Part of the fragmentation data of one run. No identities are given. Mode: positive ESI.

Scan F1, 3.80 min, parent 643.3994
m/z | intensity
437.193 | 99.2
438.195 | 60.6
493.226 | 65.4
507.776 | 43.3
520.219 | 63.8
550.259 | 51.2
565.241 | 64.6
593.244 | 70.1
594.254 | 74.0
625.270 | 100.0

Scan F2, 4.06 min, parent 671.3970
m/z | intensity
359.218 | 30.3
512.991 | 30.3
525.257 | 35.6
535.245 | 37.8
553.241 | 100.0
564.352 | 35.1
566.287 | 30.3
582.256 | 27.7
584.264 | 45.8
627.115 | 28.2

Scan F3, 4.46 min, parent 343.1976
m/z | intensity
226.112 | 9.4
231.102 | 11.9
238.090 | 8.9
245.101 | 10.0
267.118 | 11.6
268.120 | 100.0
277.124 | 9.1
290.115 | 13.3
291.136 | 13.0
327.138 | 7.4

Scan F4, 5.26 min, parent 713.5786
m/z | intensity
158.971 | 77.1
208.917 | 93.8
358.914 | 75.0
395.140 | 100.0
436.680 | 79.2
502.934 | 79.2
599.783 | 81.3
609.205 | 89.6
638.254 | 97.9
656.198 | 93.8

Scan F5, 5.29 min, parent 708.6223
m/z | intensity
147.078 | 46.3
162.922 | 46.3
233.186 | 100.0
277.215 | 96.3
560.222 | 58.5
562.810 | 59.8
628.180 | 54.9
641.485 | 51.2
679.662 | 56.1
705.217 | 52.5

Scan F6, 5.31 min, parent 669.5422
m/z | intensity
226.954 | 100.0
357.032 | 52.8
536.880 | 53.9
565.064 | 58.4
566.778 | 60.7
569.291 | 53.9
620.588 | 53.9
645.008 | 61.8
665.467 | 51.7
667.228 | 83.2

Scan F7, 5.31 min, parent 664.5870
m/z | intensity
119.048 | 50.0
177.118 | 48.8
201.126 | 67.4
233.187 | 100.0
424.316 | 62.8
428.840 | 57.0
435.247 | 60.4
537.180 | 51.2
614.709 | 51.2
661.239 | 50.0

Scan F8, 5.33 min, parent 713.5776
m/z | intensity
134.998 | 84.5
227.123 | 93.4
243.086 | 100.0
276.116 | 88.9
303.869 | 93.4
337.238 | 93.4
357.153 | 93.4
391.191 | 86.7
623.899 | 95.6
633.087 | 88.9

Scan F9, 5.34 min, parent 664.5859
m/z | intensity
117.085 | 58.2
133.089 | 55.7
226.946 | 57.0
234.193 | 57.0
304.202 | 57.0
336.942 | 72.2
391.199 | 58.2
440.213 | 64.6
587.316 | 57.0
647.427 | 100.0

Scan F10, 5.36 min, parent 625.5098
m/z | intensity
220.931 | 53.5
243.126 | 58.3
277.092 | 57.1
316.902 | 59.5
465.729 | 53.5
486.863 | 70.2
494.195 | 63.1
607.254 | 100.0
608.243 | 73.8
612.800 | 57.1

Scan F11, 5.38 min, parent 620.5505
m/z | intensity
126.032 | 64.6
133.088 | 69.7
165.087 | 51.5
226.955 | 50.5
235.139 | 66.6
309.202 | 62.6
409.193 | 54.5
603.409 | 100.0
604.402 | 65.6
606.197 | 53.5

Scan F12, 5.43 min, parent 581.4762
m/z | intensity
155.960 | 46.0
205.093 | 49.0
302.144 | 48.0
408.187 | 63.0
430.878 | 48.0
466.287 | 56.0
501.280 | 60.0
510.265 | 55.0
538.222 | 50.0
579.227 | 100.0

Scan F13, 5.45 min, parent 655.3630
m/z | intensity
509.218 | 23.7
523.202 | 46.0
533.215 | 20.2
539.225 | 24.4
540.231 | 46.8
553.204 | 26.7
554.214 | 28.8
568.233 | 100.0
569.234 | 20.4
570.230 | 22.3

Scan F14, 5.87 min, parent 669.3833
m/z | intensity
505.224 | 32.0
523.196 | 29.4
533.218 | 47.6
539.229 | 26.5
551.232 | 23.7
553.211 | 28.9
568.230 | 100.0
569.235 | 54.3
570.246 | 25.6
595.215 | 24.4

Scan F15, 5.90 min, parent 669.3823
m/z | intensity
523.196 | 28.0
524.200 | 28.4
525.210 | 39.0
539.228 | 76.2
540.233 | 49.4
552.228 | 42.8
553.212 | 54.4
554.207 | 33.9
568.227 | 100.0
569.233 | 73.5

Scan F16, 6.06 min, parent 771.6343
m/z | intensity
158.966 | 80.9
197.121 | 82.4
208.951 | 83.8
244.953 | 82.4
269.960 | 83.8
588.133 | 77.9
688.575 | 85.3
693.505 | 100.0
700.257 | 83.8
718.844 | 75.0

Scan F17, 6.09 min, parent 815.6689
m/z | intensity
106.951 | 71.4
597.259 | 75.0
601.058 | 94.6
671.199 | 100.0
694.812 | 83.9
709.098 | 73.2
737.647 | 98.2
744.266 | 73.2
749.317 | 78.6
813.577 | 91.1

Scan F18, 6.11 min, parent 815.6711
m/z | intensity
183.096 | 95.1
294.926 | 73.8
317.155 | 70.5
622.847 | 86.9
666.834 | 75.4
754.265 | 73.8
770.399 | 80.3
811.553 | 78.7
812.574 | 100.0
813.591 | 73.8

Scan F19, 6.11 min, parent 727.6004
m/z | intensity
157.941 | 100.0
216.932 | 72.6
243.116 | 92.0
397.003 | 74.2
458.852 | 75.8
499.382 | 74.2
671.755 | 77.4
681.413 | 87.1
682.530 | 87.1
684.699 | 75.8

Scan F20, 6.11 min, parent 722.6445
m/z | intensity
121.066 | 90.9
226.948 | 94.5
273.212 | 90.9
274.952 | 92.7
313.220 | 94.5
396.357 | 89.1
614.769 | 81.8
636.286 | 89.1
640.761 | 100.0
643.751 | 87.3

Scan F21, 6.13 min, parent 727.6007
m/z | intensity
283.979 | 96.1
338.121 | 88.2
362.817 | 86.3
401.157 | 86.3
422.868 | 88.2
442.304 | 98.0
524.283 | 98.0
535.891 | 94.1
613.472 | 90.2
726.084 | 100.0

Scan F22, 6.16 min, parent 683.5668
m/z | intensity
253.753 | 56.4
372.174 | 51.5
472.921 | 54.4
546.182 | 49.5
565.213 | 49.5
597.326 | 100.0
675.267 | 72.3
675.759 | 73.3
680.477 | 61.4
680.972 | 68.3

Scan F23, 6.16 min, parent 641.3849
m/z | intensity
495.193 | 10.8
521.217 | 10.1
549.213 | 24.5
550.213 | 9.9
567.225 | 11.0
570.231 | 11.4
577.205 | 13.5
623.252 | 10.3
639.261 | 11.0
639.406 | 100.0

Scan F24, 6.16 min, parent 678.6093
m/z | intensity
133.985 | 37.9
156.987 | 44.3
177.118 | 41.1
247.204 | 92.7
269.212 | 38.7
565.804 | 40.3
568.705 | 46.0
636.076 | 39.5
661.448 | 100.0
671.344 | 41.1

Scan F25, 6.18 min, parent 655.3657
m/z | intensity
297.241 | 13.6
509.213 | 37.4
519.203 | 14.4
521.471 | 12.5
539.213 | 14.9
568.233 | 100.0
569.231 | 45.1
570.239 | 26.3
581.206 | 30.2
653.246 | 21.2

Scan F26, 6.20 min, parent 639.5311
m/z | intensity
171.061 | 74.3
494.199 | 87.6
503.224 | 94.3
533.210 | 69.6
539.236 | 67.6
550.198 | 75.2
569.239 | 70.5
577.212 | 100.0
595.216 | 93.3
636.455 | 70.5

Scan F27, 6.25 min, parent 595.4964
m/z | intensity
139.071 | 69.1
142.058 | 64.7
158.960 | 73.5
215.081 | 64.7
253.921 | 75.0
257.127 | 86.8
433.192 | 66.2
494.755 | 73.5
509.275 | 100.0
555.833 | 64.7

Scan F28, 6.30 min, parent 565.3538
m/z | intensity
463.213 | 50.8
477.232 | 48.0
493.215 | 46.9
521.213 | 84.0
522.233 | 62.9
536.249 | 44.0
537.250 | 96.6
547.233 | 68.0
550.220 | 100.0
551.222 | 92.6

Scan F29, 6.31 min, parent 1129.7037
m/z | intensity
218.917 | 6.0
365.284 | 7.1
565.244 | 100.0
566.245 | 42.3
566.360 | 6.0
567.255 | 16.2
568.249 | 9.6
672.125 | 6.0
1032.585 | 6.4
1049.837 | 6.7

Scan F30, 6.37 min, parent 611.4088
m/z | intensity
355.161 | 26.7
493.278 | 30.4
524.246 | 32.2
525.237 | 41.0
567.257 | 63.1
568.227 | 31.8
568.265 | 42.9
596.265 | 100.0
597.254 | 58.5
598.266 | 27.6

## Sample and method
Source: Cyanobacteria
MS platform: maXis
Preparation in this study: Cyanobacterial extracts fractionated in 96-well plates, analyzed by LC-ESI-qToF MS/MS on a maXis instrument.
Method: LC-ESI-qToF MS/MS, maXis
Dataset: Cyanobacteria
MassIVE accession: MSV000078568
